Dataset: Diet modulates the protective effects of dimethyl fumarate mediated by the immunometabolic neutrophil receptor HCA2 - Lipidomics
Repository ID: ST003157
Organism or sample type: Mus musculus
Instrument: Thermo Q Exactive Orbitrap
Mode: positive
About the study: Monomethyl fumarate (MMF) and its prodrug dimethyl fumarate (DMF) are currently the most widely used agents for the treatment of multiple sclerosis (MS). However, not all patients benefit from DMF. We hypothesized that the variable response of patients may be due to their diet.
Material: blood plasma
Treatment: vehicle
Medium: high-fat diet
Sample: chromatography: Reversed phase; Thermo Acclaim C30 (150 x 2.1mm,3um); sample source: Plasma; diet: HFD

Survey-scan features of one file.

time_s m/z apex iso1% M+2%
575 753.670 6.2e6 - -
575 1555.150 5.4e6 - -
575 751.601 4.7e6 - -
575 753.705 3.9e6 - -
575 1646.118 3.5e6 - -
575 1662.150 3.4e6 83 -
575 1685.146 1.1e6 - -
579 1717.120 4.0e6 139 84
579 1495.142 2.8e6 - -
583 601.518 1.0e7 50 -
583 1600.168 9.1e6 99 66
583 1519.180 8.6e6 104 -
583 1668.195 8.4e6 99 40
583 1721.156 7.2e6 109 58
583 1530.146 2.0e6 102 75
583 1693.117 1.7e6 99 -
583 931.526 1.7e6 48 -
583 1655.135 1.6e6 - -
583 704.577 7.7e5 - -
586 788.557 9.7e6 46 -
586 1580.162 7.2e6 96 52
586 1606.175 5.9e6 89 48
586 692.559 5.0e6 42 -
586 1664.156 3.8e6 89 73
586 1556.162 3.0e6 - -
586 1743.138 1.7e6 87 -
586 1741.120 8.8e5 - -
586 1715.099 8.2e5 - -
586 846.540 6.7e5 - -
589 1630.182 5.2e6 86 53
589 1628.158 2.6e6 - -
589 1647.128 2.4e6 75 -
589 774.545 2.1e6 - -
589 1652.159 1.9e6 - -
589 716.557 1.5e6 - -
589 898.553 1.3e6 - -
589 924.572 1.2e6 66 -
589 1705.115 1.2e6 - -
589 1564.124 1.2e6 - -
589 1658.133 8.4e5 - -
592 863.564 6.8e6 49 17
592 885.546 6.5e6 87 -
592 874.555 2.3e6 45 -
592 1659.141 2.2e6 121 78
592 845.588 1.8e6 - -
592 814.572 1.7e6 60 -
592 833.650 1.5e6 - -
592 1681.125 1.4e6 114 -
592 843.582 9.7e5 - -
592 1636.151 9.7e5 - -
592 1670.108 9.6e5 - -
592 812.543 8.2e5 - -
592 1216.859 7.0e5 - -
595 804.553 3.1e6 - -
595 1482.017 3.1e6 - -
595 907.529 2.5e6 - -
595 608.608 1.6e6 - -
595 848.536 1.1e6 - -
595 828.549 7.0e5 - -
599 570.547 7.8e6 45 -
599 625.519 4.4e6 - -
599 1495.027 2.8e6 - -
599 1470.014 2.6e6 101 -
599 733.550 2.3e6 - -
599 844.621 2.3e6 51 -
599 1497.041 1.8e6 - -
602 820.620 7.9e6 - -
602 1453.018 3.7e6 - -
602 752.554 8.2e5 - -
605 764.558 7.2e6 46 -
605 886.631 4.3e6 60 -
605 1457.011 3.6e6 92 69
605 858.559 2.5e6 48 -
605 768.518 2.3e6 - -
605 1435.033 1.9e6 105 -
605 651.535 1.6e6 - -
605 429.372 9.0e5 - -
605 776.559 7.5e5 - -
609 1566.189 8.0e6 98 -
609 1540.172 7.6e6 108 44
609 1563.197 5.8e6 - -
609 862.555 4.8e6 - -
609 1552.171 4.0e6 83 -
609 1536.181 3.6e6 100 65
609 1556.174 3.3e6 90 81
609 1588.188 3.2e6 - -
609 1601.170 3.2e6 - -
609 792.553 2.7e6 62 -
609 1575.154 2.2e6 115 96
609 1514.165 1.5e6 114 -
609 1191.367 1.1e6 88 -
609 1195.871 1.1e6 - -
609 1588.661 8.8e5 - -
609 1617.662 8.0e5 - -
609 1198.869 7.4e5 - -
609 930.543 6.3e5 - -
612 1578.186 8.2e6 96 -
612 1604.198 7.4e6 97 75
612 820.582 5.4e6 44 -
612 900.570 3.5e6 47 -
612 1534.119 2.6e6 105 -
612 746.510 2.5e6 - -
612 884.575 1.6e6 54 -
612 1198.368 1.5e6 - -
612 583.508 1.5e6 - -
612 1560.141 1.5e6 126 -
612 740.558 1.3e6 - -
612 1210.873 1.3e6 95 -
612 768.496 1.3e6 - -
612 1217.377 1.0e6 - -
612 1595.659 1.0e6 - -
612 1203.374 1.0e6 95 -
612 1520.136 8.8e5 - -
612 1608.664 7.3e5 - -
616 1622.669 6.8e5 - -
616 1613.671 6.3e5 - -
619 1645.198 7.7e6 65 32
619 750.544 7.4e6 42 -
619 1628.196 5.7e6 92 62
619 1666.175 4.0e6 - -
619 1602.179 3.7e6 102 -
619 1625.162 1.7e6 123 -
619 1652.172 1.6e6 - -
619 1633.195 1.4e6 - -
623 833.653 9.5e6 - -
623 862.630 8.8e6 50 13
623 629.551 5.6e6 40 -
623 1223.868 3.2e6 82 -
623 1640.163 2.3e6 154 -
623 1587.179 1.8e6 - -
623 1659.133 1.8e6 - -
623 1629.666 1.4e6 - -
623 1590.661 1.3e6 - -
623 1625.659 6.8e5 - -
626 842.603 1.5e6 - -
626 1584.128 1.5e6 100 -
626 1550.152 1.4e6 82 -
630 1504.168 6.7e6 91 -
630 1616.161 6.3e6 107 67
630 843.583 6.1e6 51 -
630 1149.849 4.3e6 - -
630 1554.180 3.9e6 74 -
630 1566.136 3.3e6 99 -
630 1579.654 2.5e6 - -
630 1526.149 2.5e6 92 104
630 1513.180 1.4e6 - -
630 1540.130 1.3e6 111 -
630 1970.936 1.2e6 - -
634 658.540 7.1e6 - -
634 850.553 5.9e6 48 -
634 1586.134 5.8e6 73 -
634 700.526 4.6e6 57 -
634 1530.166 4.2e6 - -
634 1610.130 3.3e6 - -
634 1959.439 2.5e6 - -
634 1946.939 2.0e6 182 -
634 1953.425 1.7e6 - -
634 1966.926 1.5e6 - -
634 1991.427 9.7e5 - -
636 1151.867 8.7e6 - -
636 1531.161 6.7e6 149 87
636 2327.730 4.2e6 86 -
636 1583.184 4.0e6 - -
636 2315.731 3.7e6 - -
636 798.543 3.6e6 - -
636 1948.449 3.0e6 - -
636 771.573 2.9e6 71 -
636 848.618 2.3e6 - -
636 2328.235 2.2e6 165 -
636 1559.190 2.0e6 - -
636 2340.232 1.6e6 - -
640 1935.943 7.1e6 57 -
640 1936.446 7.1e6 41 -
640 1555.653 6.7e6 - -
640 1544.658 6.6e6 218 -
640 1556.158 5.6e6 - -
640 1175.363 3.1e6 143 -
640 1562.136 2.3e6 62 62
643 2377.743 4.8e6 - -
647 603.535 8.5e6 45 -
647 2405.779 8.2e6 82 -
647 1600.208 6.0e6 - -
647 1607.182 6.0e6 - -
647 2012.983 5.7e6 137 -
647 2000.480 5.3e6 - -
647 2022.464 3.8e6 193 -
647 1602.150 3.1e6 - -
647 819.583 3.0e6 - -
650 2429.270 8.1e6 216 -
650 757.624 7.7e6 46 -
650 2000.982 6.1e6 104 -
650 2433.790 5.4e6 - -
650 1612.149 4.9e6 117 59
650 2419.792 4.8e6 41 -
650 2449.771 4.0e6 - -
650 2014.992 3.9e6 - -
650 1619.683 3.3e6 84 -
650 1626.210 2.9e6 - -
650 2845.570 2.7e6 - -
650 2044.966 2.6e6 - -
